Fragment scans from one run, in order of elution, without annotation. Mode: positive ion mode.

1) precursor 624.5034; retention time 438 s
   m/z (Th)  height [%]
   622.0295         100
   540.0058          12
   558.0133           5
   393.9673           3
   477.9850           3
   295.1169           3
   476.0019           3
   455.9886           3
   621.9436           3
   123.0419           3
   541.0204           2
   413.9770           2
   295.1517           2

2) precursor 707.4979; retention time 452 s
   m/z (Th)  height [%]
   382.2361         100
   348.2521          93
   383.2422          22
   349.2537          18
   166.0887          11
   349.2038           5
   188.0666           5
   705.4216           4
   351.1732           4
   120.0783           3
   350.2639           3
   353.1559           3
   223.0945           3
   351.1531           3
   123.0419           3
   404.2195           3
   705.3741           3
   707.4917           3

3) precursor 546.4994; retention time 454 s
   m/z (Th)  height [%]
   252.2324         100
   309.2901          41
   546.4997          28
   266.2486          27
   253.2360          17
   310.2940           9
   267.2522           6
   321.2899           3

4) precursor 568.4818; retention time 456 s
   m/z (Th)  height [%]
   568.4821         100
   123.0404          10
   209.0787           5
   123.0791           5
   164.0779           5
   211.0921           5
   221.1137           4
   275.1674           4
   223.0936           4

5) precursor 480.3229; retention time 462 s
   m/z (Th)  height [%]
   144.0795         100
   286.1533          24
   269.1295          15
   145.0849          14
   126.0548          14
   268.1427          12
   143.0822          11
   123.0411          10
   125.0679           9
   287.1553           9
   239.0878           8
   161.1102           7
   235.0912           6
   478.4413           6
   478.2984           5

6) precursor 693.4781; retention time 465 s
   m/z (Th)  height [%]
   693.4783         100
   409.1893           2
   293.1271           2

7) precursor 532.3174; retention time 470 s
   m/z (Th)  height [%]
   289.0973         100
   321.1230          37
   306.1007          31
   204.0657          29
   500.2909          26
   290.1012          22
   415.2603          15
   288.1133          14
   252.2323          13
   501.2943          10
   203.0805           8
   192.0631           7
   416.2636           6
   275.0819           5
   532.3182           5
   291.0766           5
   322.1249           5
   307.1130           5

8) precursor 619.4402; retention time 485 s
   m/z (Th)  height [%]
   619.4393         100
   540.0054          10
   558.0157           4
   477.9878           3
   393.9679           2
   475.9832           2
   455.9858           2
   415.9716           1
   413.9758           1
   331.9507           1
   125.9907           1
   541.0060           1
   351.9589           1
   193.0843           1
   309.9519           1
   289.9398           1
   477.9420           1
   245.9337           1

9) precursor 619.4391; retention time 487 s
   m/z (Th)  height [%]
   619.4391         100
   540.0107           9
   558.0172           3
   477.9911           3
   455.9902           2
   415.9716           2
   475.9905           2
   413.9717           2
   393.9741           1
   353.9563           1
   541.0125           1
   457.9952           1
   351.9563           1
   248.9831           1
   181.0788           1
   290.9359           1
   193.0849           1
   191.0725           1

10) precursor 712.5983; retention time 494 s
   m/z (Th)  height [%]
   712.5980         100
   121.0276          26
   697.1829          19
   306.2555          10
   698.1774           9
   267.1223           7
   518.4359           5
   197.0808           5
   282.2802           4

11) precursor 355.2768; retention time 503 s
   m/z (Th)  height [%]
   144.0809         100
   355.2793          38
   145.0836          10
   133.0692           7
   209.0814           7
   221.1126           5
   163.0710           5
   179.1012           4

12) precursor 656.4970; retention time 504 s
   m/z (Th)  height [%]
   656.4963         100
   416.3235          14
   417.3170           7
   462.3273           4
   463.3315           2
   123.0422           1
   401.3138           1
   197.0788           1
   612.5043           1
   594.4940           1
   418.3082           1
   181.0807           1
   137.0982           1
   133.0880           1
   137.0537           1
   334.2358           1
   445.3003           1

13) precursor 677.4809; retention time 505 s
   m/z (Th)  height [%]
   677.4810         100
   123.0396           2
   197.0786           2
   396.2325           2
   237.1121           2
   253.1054           2
   137.0561           2
   409.1843           1
   235.0964           1

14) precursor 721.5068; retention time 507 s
   m/z (Th)  height [%]
   721.5082         100
   379.1845           4
   397.1829           3
   195.0996           3
   209.0807           3
   164.0825           3
   193.0836           3
   237.1118           3
   137.0563           3

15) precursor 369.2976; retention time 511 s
   m/z (Th)  height [%]
   369.2977         100
   144.0803          12
   237.1145           4
   123.0373           4
   197.0765           3
    85.0672           3
   121.0616           3
   181.0507           3
   138.0988           3

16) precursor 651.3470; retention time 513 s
   m/z (Th)  height [%]
   651.3470         100
   457.1806          31
   370.1479          18
   304.1886          16
   458.1833           8
   371.1516           5
   338.1760           4
   263.0128           4
   336.1602           3
   649.4481           3
   305.1918           3
   459.1762           3
   372.1476           2
   411.1751           2
   412.1596           2
   292.1684           2
   260.1971           2
   339.1790           1

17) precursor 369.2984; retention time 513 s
   m/z (Th)  height [%]
   144.0805         100
   369.2980          61
   145.0821           5
   143.0712           3
   237.1087           3
   123.0842           3
   123.0418           2
   209.0773           2

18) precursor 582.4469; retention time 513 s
   m/z (Th)  height [%]
   159.0756         100
   353.2453          44
   113.0720          16
   195.1734          13
   123.0416           9
   160.0787           8
   115.0852           8
   193.0812           7
   354.2425           7
   177.1643           4
   133.0843           4
   209.1183           4
   237.1075           4
   114.0535           4
   209.0782           4
   353.1884           3
   265.1048           3
   295.1461           3

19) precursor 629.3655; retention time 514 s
   m/z (Th)  height [%]
   241.0312         100
   122.0267          78
   435.1987          78
   316.1943          69
   314.1788          66
   177.9988          38
   264.1965          33
   268.1732          29
   151.9831          25
   286.1841          25
   153.9989          21
   436.2016          18
   227.1464          17
   317.1970          15
   195.0257          14
   298.1839          14
   175.1477          14
   315.1824          12

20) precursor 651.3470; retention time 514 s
   m/z (Th)  height [%]
   651.3465         100
   457.1794          31
   370.1482          21
   304.1886          13
   458.1834           5
   338.1765           5
   412.1573           4
   371.1519           4
   336.1606           4
   459.1784           4
   263.0140           3
   305.1931           3
   411.1746           3
   292.1696           2
   175.9814           2
   649.4421           2
   372.1477           2
   413.1831           1

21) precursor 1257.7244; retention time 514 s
   m/z (Th)  height [%]
   435.1983         100
   629.3656          64
   314.1785          28
   436.2019          21
   316.1935          21
   630.3702          21
   389.1933          13
   264.1965          13
   631.3638          12
   611.3569          11
   437.1958          11
   417.1868           9
   241.0323           9
   177.9984           9
   315.1836           7
   153.9979           7
   122.0274           6
   583.3593           6

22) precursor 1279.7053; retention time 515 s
   m/z (Th)  height [%]
   651.3467         100
   652.3498          37
   653.3439          12
   654.3519           4
   457.1790           2

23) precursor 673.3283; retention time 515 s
   m/z (Th)  height [%]
   326.1711         100
   673.3275          79
   392.1303          25
   123.0424          22
   327.1774          16
   253.1030          10
   360.1597           9
   137.0561           9
   181.0798           9
   671.3681           7
   354.1510           7
   195.0972           6
   479.1703           6
   365.1912           6
   179.1073           6
   327.1440           6
   329.1596           6
   351.1480           6

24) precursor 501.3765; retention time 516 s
   m/z (Th)  height [%]
   501.3778         100
   123.0415           3
   209.0820           3
   237.1065           3
   123.0797           3
   151.0785           2
   137.0570           2
   305.1810           2
   499.2089           2
   181.0829           2

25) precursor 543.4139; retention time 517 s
   m/z (Th)  height [%]
   543.4136         100
   349.2473          15
   303.2410          13
   304.2263           9
   350.2480           2
   305.2312           2
   332.2211           1
   123.0406           1
   331.2359           1
   209.0788           1

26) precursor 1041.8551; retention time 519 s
   m/z (Th)  height [%]
   521.4315         100
   327.2644          67
   522.4347          34
   309.2538          20
   264.2323          14
   328.2677          13
   503.4207           9
   523.4379           6
   115.0862           6
   310.2533           4
   504.4243           3
   265.2356           3
   281.2587           3

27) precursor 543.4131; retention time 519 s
   m/z (Th)  height [%]
   543.4133         100
   349.2461          16
   303.2407          14
   304.2263           8
   350.2496           3
   305.2293           2
   332.2201           1
   331.2365           1
   525.4029           1

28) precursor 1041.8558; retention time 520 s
   m/z (Th)  height [%]
   521.4317         100
   327.2646          98
   522.4352          35
   309.2541          28
   264.2323          20
   328.2677          20
   115.0861          11
   503.4210          10
   310.2536           6
   523.4382           6
   265.2356           4
   504.4254           3
   281.2596           3
   291.2433           3
   329.2699           2

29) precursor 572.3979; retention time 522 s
   m/z (Th)  height [%]
   296.2223         100
   166.0530          89
   297.2243          18
   360.2198          18
   149.0254          13
   250.2149           9
   167.0573           9
   123.0412           7
   342.2123           6
   102.0545           5
   168.0504           4
   361.2268           3
   211.0945           3
   329.1579           3
   298.2330           3
   351.1753           3
   121.1027           3
   508.4041           3

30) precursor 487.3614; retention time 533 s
   m/z (Th)  height [%]
   487.3610         100
   485.4086           6
   123.0425           6
   209.0800           5
   123.0773           4
   211.0925           3

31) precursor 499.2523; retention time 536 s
   m/z (Th)  height [%]
   123.0418         100
   181.0821          79
   193.0851          55
   497.2817          53
   197.0792          49
   179.0671          49
   293.1379          46
   223.0960          46
   267.1210          44
   297.1315          38
   209.0786          36
   177.0878          35
   139.0773          33
   144.0781          30

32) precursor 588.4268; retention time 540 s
   m/z (Th)  height [%]
   182.0811         100
   136.0755          62
   165.0547          43
   376.2472          13
   183.0846          11
   123.0433           6
   330.2409           6
   147.0435           4
   137.0787           4
   166.0589           4
   209.0757           3
   119.0473           3
   181.0831           2

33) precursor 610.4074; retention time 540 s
   m/z (Th)  height [%]
   610.4086         100
   398.2347          41
   123.0405          21
   399.2389          16
   447.3509          12
   204.0631          11
   323.1430           9
   181.0860           9
   418.3131           9
   253.1069           8
   197.0774           7
   209.0766           7
   252.2314           6
   251.0818           6
   607.4223           6
   163.0715           6
   448.3429           5
   295.1151           5

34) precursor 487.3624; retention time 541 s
   m/z (Th)  height [%]
   487.3625         100
   295.2751          30
   123.0430           8
   277.2630           7
    84.0812           7
   296.2794           6
   266.2477           6
   137.0567           4
   181.0860           4
   169.0810           3
   121.0641           3
   151.1136           3
   197.0775           3
   485.3341           3
   237.1088           2
    80.9496           2

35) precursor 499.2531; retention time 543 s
   m/z (Th)  height [%]
   237.1102         100
   123.0409          71
   223.0958          54
   267.1262          44
   311.1479          39
   497.2255          33
   325.1624          32
   209.0746          31
   341.1312          31
   179.1020          30
   147.1132          29
   309.1713          29
   124.0473          29
   197.0766          29
   271.1113          28
   383.2048          28

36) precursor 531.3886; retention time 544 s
   m/z (Th)  height [%]
   531.3869         100
   295.2745          18
   283.2733          18
   266.2483          14
    84.0829           6
   529.3817           6
   339.3010           5
   477.4419           5
   341.2782           5
   296.2767           5
   252.2332           4
   478.4507           4
   223.0947           3
   209.0774           3
   321.2912           3
   251.1257           3
   151.0753           2
   128.1056           2

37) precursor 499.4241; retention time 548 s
   m/z (Th)  height [%]
   499.4236         100
   123.0413           1
   137.0576           1
   195.1003           1

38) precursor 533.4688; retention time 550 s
   m/z (Th)  height [%]
   295.2749         100
   531.3886          97
   266.2483          71
   283.2748          57
   296.2775          24
    84.0809          23
   477.4398          22
   339.3011          17
   252.2336          17
   321.2902          14
   128.1055          13
   267.2523          11
   322.2733           8
   284.2757           7
   478.4433           5
   340.3052           4
   197.0802           4
   341.2860           4

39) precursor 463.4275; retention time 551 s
   m/z (Th)  height [%]
   252.2328         100
   253.2353          18
   269.2585          12
   251.2494           6
   112.0856           2
    95.0607           2

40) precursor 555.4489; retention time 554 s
   m/z (Th)  height [%]
   555.4503         100
   499.4241          60
   500.4237          22
   123.0417          12
   237.1120           7
   223.0911           6
   209.0778           5
   163.0708           5
   553.2608           5
   235.1320           5
   311.1457           5
   137.0575           5
   295.1157           4
   423.1992           4
   295.1475           4
   193.0824           3
   329.1597           3
   179.0654           3

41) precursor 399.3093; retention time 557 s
   m/z (Th)  height [%]
   399.3087         100
   209.0780          15
   283.1190           7
   137.0576           6
   195.0996           5
   397.1760           5
   123.0396           5
    86.0607           5
   165.0542           5
   217.1017           5

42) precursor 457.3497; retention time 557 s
   m/z (Th)  height [%]
   457.3497         100
   455.3342          17
   137.0566           6
   253.1025           6
   123.0434           4
   397.2250           4
   209.0738           4
   265.1490           4
   181.0836           4
   195.1018           3
   211.0964           3
    97.0645           3
   153.0600           3

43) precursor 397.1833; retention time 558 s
   m/z (Th)  height [%]
   123.0430         100
   209.0808          74
   188.0686          71
    86.0981          67
   193.0841          51
    86.0608          44
   207.1002          37
   123.0801          35
   237.1068          32
   104.0708          29
   111.0431          27
   253.1104          27

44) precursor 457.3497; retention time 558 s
   m/z (Th)  height [%]
   457.3510         100
   455.3383          11
   181.0850           6
   123.0417           6
   137.0571           5
   193.0868           4
   267.1184           4
   325.1572           3
   455.2698           3
   455.2225           3
   223.0956           3
   183.0639           3
   197.0809           3
   209.0804           3

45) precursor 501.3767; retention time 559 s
   m/z (Th)  height [%]
   501.3770         100
   499.3617           7
   237.1130           6
   123.0419           5
   137.0570           3
   193.0826           3
   251.1250           3
   179.0688           3
   121.0623           3
   311.1487           3
   445.3607           3
   443.3472           3
   255.1190           3
   195.1012           3
   183.0646           2
   307.1917           2

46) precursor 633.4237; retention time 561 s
   m/z (Th)  height [%]
   633.4268         100
   421.2469          37
   227.0793          12
   447.3430           9
   422.2489           9
   448.3532           6
   123.0432           4
   181.0753           4
   197.0800           3
   631.4525           3
   255.1191           3
   193.0836           3
   211.0903           2
   241.0314           2
   311.1443           2
   630.2997           2
   631.3015           2
   210.0517           2

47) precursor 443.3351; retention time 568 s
   m/z (Th)  height [%]
   443.3356         100
   123.0410           8
   181.0839           6
   237.1095           5
   441.2839           4
   123.0813           3
   234.1827           3
   183.0654           3
   441.3261           2
   165.0513           2
   237.1437           2
   239.0814           2
   311.1412           2
   209.0819           2
   179.0693           2

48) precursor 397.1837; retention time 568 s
   m/z (Th)  height [%]
   209.0820         100
   188.0718          51
   395.2010          41
   123.0407          39
   207.0977          34
   193.0865          29

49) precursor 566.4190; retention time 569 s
   m/z (Th)  height [%]
   566.4179         100
   354.2418          39
   355.2449          10
   209.0784           5
   563.3956           3
   237.1076           3
   181.0813           2
   267.1226           2
   193.0838           2
   123.0413           2
   295.1125           2
   253.1041           2
   197.0820           2
   137.0590           2
   265.1046           2
   239.1290           2
   179.1058           1
   564.3521           1

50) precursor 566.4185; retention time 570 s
   m/z (Th)  height [%]
   566.4182         100
   354.2444          29
   123.0417          18
   209.0808          16
   355.2429          14
   193.0817          13
   564.6055          10
   223.0948           9
   281.1417           8
   307.1493           8
   207.0974           8
   279.1225           7
   337.1620           7
   251.1265           7
   126.0220           7
   563.3542           7
   235.1352           6
   181.0826           6

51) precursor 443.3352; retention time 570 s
   m/z (Th)  height [%]
   443.3360         100
   123.0414           5
   255.1219           5
   234.1794           4
   193.0830           4
   197.0807           4
   311.1421           3
   181.0834           3
   179.1038           3
   441.3482           3
   209.0804           3
   165.0522           2
   123.0782           2
   253.1112           2
   261.1395           2
   223.0945           2
   441.2149           2
   137.0580           2

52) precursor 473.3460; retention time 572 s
   m/z (Th)  height [%]
   473.3450         100
   123.0419           7
   209.0765           4
   471.3249           4
   179.0710           3
   137.0564           3
   181.0867           3
   211.0976           3

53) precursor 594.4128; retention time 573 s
   m/z (Th)  height [%]
   594.4134         100
   382.2372          30
   592.3966          27
   383.2373           9
   447.3497           7
   188.0684           7
   398.2311           5
   123.0426           5
   591.4225           5
   448.3482           4
   237.1118           3
   291.1216           3
   193.0841           2
   309.1676           2
   267.1182           2
   209.0783           2
   351.1771           2
   293.1375           2

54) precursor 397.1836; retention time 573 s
   m/z (Th)  height [%]
   209.0778         100
   267.1212          81
   237.1105          76
   121.0625          45
   309.1694          38
   223.0894          37
   147.1172          37
   395.2366          33
   179.1081          33
   395.1943          33
   188.0699          33
   121.1017          31

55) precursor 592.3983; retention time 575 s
   m/z (Th)  height [%]
   592.3978         100
   398.2309          17
   589.4258          11
   590.4332           6
   352.2245           6
   353.2113           6
   399.2344           4
   237.1093           1
   181.0851           1
   323.1498           1
   209.0794           1
   255.1194           1
   311.1428           1
   285.1376           1
   251.1270           1
   400.2390           1
   123.0395           1
   161.0968           1

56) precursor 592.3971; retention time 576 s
   m/z (Th)  height [%]
   589.4302         100
   590.4312          70
   592.3976          65
   398.2270          16
   123.0397          13
   193.0814           9
   177.0909           8
   209.0814           8
   295.1179           8
   353.2147           7
   223.0928           7
   263.1302           6
   253.1401           5
   329.1623           5
   293.1363           5
   279.1271           4
   116.0699           4
   137.0533           4

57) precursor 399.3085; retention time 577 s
   m/z (Th)  height [%]
   399.3082         100
   209.0793          11
   123.0426           7
   195.0997           4
   121.0615           4
   197.0745           4
    95.0871           4
   179.0669           3
   311.2928           3
   267.1186           3
   137.0572           3
   159.0874           3
   182.0865           2
   157.1025           2
   253.1474           2
   207.1021           2

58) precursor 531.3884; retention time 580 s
   m/z (Th)  height [%]
   531.3870         100
   126.0212          18
   529.4233           8
   320.1908           8
   197.0783           4
   473.3958           3
   361.1956           3
   123.0407           2
   209.0780           2
   237.1129           2
   195.1733           2
   223.0955           2
   137.0550           2
   128.0190           2
   529.2722           2
   252.2350           2
   495.3061           2
   165.0527           2

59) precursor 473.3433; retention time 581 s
   m/z (Th)  height [%]
   473.3438         100
   123.0404           7
   207.1005           4
   121.0630           4
   471.3330           4
   251.1228           3
   417.3747           3
   197.0755           3
   253.1372           3
   151.0748           3

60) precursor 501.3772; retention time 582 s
   m/z (Th)  height [%]
   501.3763         100
   123.0412           8
   195.0982           7
   237.1078           5
   181.0817           5
   499.3554           4
   499.2618           3
   209.0722           3
   251.1271           3
   179.0693           2
   139.0740           2
   267.1214           2
   223.0943           2
   207.1032           2
   116.0701           2
   193.0863           2
   255.1138           2
   162.0761           2

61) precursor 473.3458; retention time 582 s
   m/z (Th)  height [%]
   473.3442         100
   209.0786           7
   123.0409           7
   197.0770           3
   471.3071           3
   251.0923           3
   137.0582           3
   123.0816           2
   195.0985           2
   255.1211           2
   181.0843           2
   305.1368           2
   179.0660           2

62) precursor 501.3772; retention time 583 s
   m/z (Th)  height [%]
   501.3759         100
   123.0423           7
   253.1065           4
   237.1129           4
   223.0949           3
   209.0776           3
   295.1546           3
   195.1012           3
   255.1237           3
   235.1338           3
   499.3693           3
   181.0813           3
   221.1161           2
   251.1281           2
   124.0463           2
   179.1068           2
   499.2517           2
   499.3263           2

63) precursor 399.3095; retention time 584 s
   m/z (Th)  height [%]
   399.3070         100
   237.1098          10
   209.0797           7
   197.0825           6
   267.1233           5
   139.0710           5
   123.0420           5
   253.1015           4
   179.1066           4
   183.0606           4
   397.1449           4
   195.0999           3
   210.0798           3
   164.0843           3
   207.1019           3
    95.0854           3
   251.1275           3

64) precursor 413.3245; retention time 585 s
   m/z (Th)  height [%]
   413.3241         100
   209.0766           9
   237.1101           7
   123.0399           7
   119.0868           7
   181.0849           5
   197.0815           5
   295.1481           5
   411.1974           5
   123.0835           4
   124.0455           4
   225.0754           4
   267.1219           4
   224.0984           4
   223.0925           4
   133.0610           3
   193.0814           3
    95.0858           3

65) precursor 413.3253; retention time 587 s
   m/z (Th)  height [%]
   413.3246         100
   209.0787           7
   123.0427           5
   197.0770           5
   251.0903           4
   181.0812           3
   237.1068           3
   137.0542           3
   255.1216           3
   283.1112           3
   249.1138           3
   207.0982           3
   123.0823           3

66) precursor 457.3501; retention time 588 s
   m/z (Th)  height [%]
   457.3510         100
   197.0787           9
   123.0405           9
   137.0565           7
   181.0848           5
   121.0612           5
   295.1550           4
   209.0761           4
   120.0766           3
   179.0692           3
   237.1063           3
   101.0591           3
   253.1102           3
   455.2100           3
   267.1205           2
   347.1810           2
   139.0732           2
   163.0740           2

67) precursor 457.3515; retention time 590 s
   m/z (Th)  height [%]
   457.3505         100
   123.0421           9
   209.0784           7
   137.0578           5
   120.0665           5
   255.1200           5
   347.1782           4
   197.0787           4
   181.0800           3
   267.1225           3
   251.1246           3
   195.0981           3
   211.0957           3
   237.1169           3
   123.0759           2
   455.2560           2
   193.0841           2
   283.1145           2

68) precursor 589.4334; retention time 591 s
   m/z (Th)  height [%]
   589.4290         100
   377.2571          20
   587.4572           5
   123.0408           5
   587.3834           4
   587.2959           4
   223.0931           3
   587.4990           3
   473.3870           3
   531.4376           3
   137.0551           3
   378.2655           3
   269.1382           3
   197.0776           3
   255.1177           2
   529.4558           2
   221.1158           2
   195.1040           2

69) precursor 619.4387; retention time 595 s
   m/z (Th)  height [%]
   619.4395         100
   540.0082          11
   477.9913           6
   558.0171           5
   197.0748           5
   617.4721           5
   393.9676           5
   413.9765           4
   455.9886           3
   181.0847           3
   223.0892           3
   415.9724           3
   193.0839           3
   475.9849           3
   179.0682           3
   267.1205           3
   123.0426           2
   237.1096           2

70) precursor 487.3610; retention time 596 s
   m/z (Th)  height [%]
   487.3604         100
   295.2730           7
   485.3967           6
   209.0770           4
   123.0401           4
   181.0819           3
   485.3414           2
   484.3661           2
    84.0808           2
   197.0759           2
   123.0819           1
   210.0840           1
   153.0938           1
   255.1181           1
   237.1160           1
   485.2752           1
   179.0684           1

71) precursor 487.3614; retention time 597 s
   m/z (Th)  height [%]
   487.3607         100
   295.2739           6
   209.0769           4
   123.0408           3
    84.0795           3
   197.0796           3
   121.0666           2
   485.3441           2
   223.0929           2
   485.3924           2
   181.0820           2
   195.1003           2
   151.0746           2
   266.2483           1
   485.2700           1
   237.1099           1
   484.3746           1
   305.1632           1

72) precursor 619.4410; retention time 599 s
   m/z (Th)  height [%]
   619.4401         100
   540.0036          15
   477.9922           8
   558.0179           8
   617.4270           5
   617.4918           5
   455.9857           4
   123.0401           4
   475.9962           4
   197.0764           3
   329.1611           3
   283.1182           3
   209.0773           3
   179.0686           3
   237.1075           3
   323.1440           3
   415.9816           3
   183.0649           3

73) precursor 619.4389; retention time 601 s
   m/z (Th)  height [%]
   619.4384         100
   540.0051          16
   123.0403           5
   558.0184           5
   617.4758           5
   455.9818           4
   138.0637           4
   617.4211           4
   541.0073           4
   209.0797           3
   413.9669           3
   475.9988           3
   137.0572           3
   477.9855           3
   617.3381           3
   181.0820           3
   179.0676           3
   415.9686           2

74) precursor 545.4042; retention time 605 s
   m/z (Th)  height [%]
   545.4039         100
   543.4278           8
   123.0419           4
   209.0760           4
   137.0594           4
   237.1095           3
   543.3018           3
   251.0872           3
   223.0935           3
   195.0996           3
   197.0771           2
   281.1317           2
   193.0860           2
   153.0525           2
   181.0860           2
   543.3696           2
   487.4168           2
   124.0405           2

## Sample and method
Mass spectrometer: maXis
Preparation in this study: Fatty acids chemically coupled to amines; crude mixtures analysed by LC-MS/MS on a Bruker maXis Q-ToF in positive mode, Kinetex polar C18 column, water/acetonitrile with 0.1% formic acid gradient.
This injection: material: synthetic N-acyl amide mixture from C13:1 fatty acid; method: LC-MS/MS positive mode, maXis Q-ToF; run type: standard
Dataset: Synthetic mixtures of acyl amides
